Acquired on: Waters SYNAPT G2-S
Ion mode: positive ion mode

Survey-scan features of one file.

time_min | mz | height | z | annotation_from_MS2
2.87 | 491.226 | 3.5e4 | - |
2.87 | 307.115 | 2.0e3 | - |
2.87 | 239.126 | 2.0e3 | - |
2.93 | 121.029 | 3.5e4 | - |
2.93 | 304.154 | 3.6e3 | - |
2.93 | 501.099 | 3.1e3 | - |
2.99 | 375.137 | 1.7e5 | - |
2.99 | 279.132 | 1.3e5 | - |
2.99 | 257.150 | 1.1e5 | - |
2.99 | 427.194 | 2.1e4 | - |
2.99 | 150.037 | 2.0e4 | 1 |
2.99 | 344.207 | 1.5e4 | - |
2.99 | 130.050 | 1.4e4 | - |
2.99 | 221.079 | 8.4e3 | - |
2.99 | 175.148 | 8.1e3 | - |
2.99 | 137.060 | 7.0e3 | - |
2.99 | 129.066 | 6.7e3 | - |
2.99 | 147.078 | 5.7e3 | - |
2.99 | 133.102 | 5.1e3 | - |
2.99 | 213.112 | 4.3e3 | - |
2.99 | 163.075 | 2.9e3 | - |
2.99 | 111.081 | 2.8e3 | - |
2.99 | 161.059 | 2.7e3 | - |
3.07 | 345.127 | 4.3e5 | - |
3.07 | 178.032 | 5.8e4 | 1 | C9H8NOS+
3.07 | 314.084 | 2.2e4 | 1 |
3.07 | 483.147 | 6.1e3 | - |
3.07 | 197.081 | 5.1e3 | - |
3.13 | 359.142 | 2.1e5 | - | C19H23N2O3S+
3.13 | 451.193 | 7.4e3 | - |
3.13 | 399.126 | 6.0e3 | 1 |
3.13 | 425.112 | 5.1e3 | - |
3.13 | 223.094 | 3.3e3 | - |
3.13 | 151.075 | 2.7e3 | - |
3.13 | 265.104 | 2.4e3 | - |
3.13 | 467.153 | 2.0e3 | - |
3.13 | 120.081 | 2.0e3 | - |
3.21 | 265.143 | 2.0e3 | - |
3.21 | 152.033 | 1.9e3 | - |
3.27 | 291.131 | 9.2e3 | - |
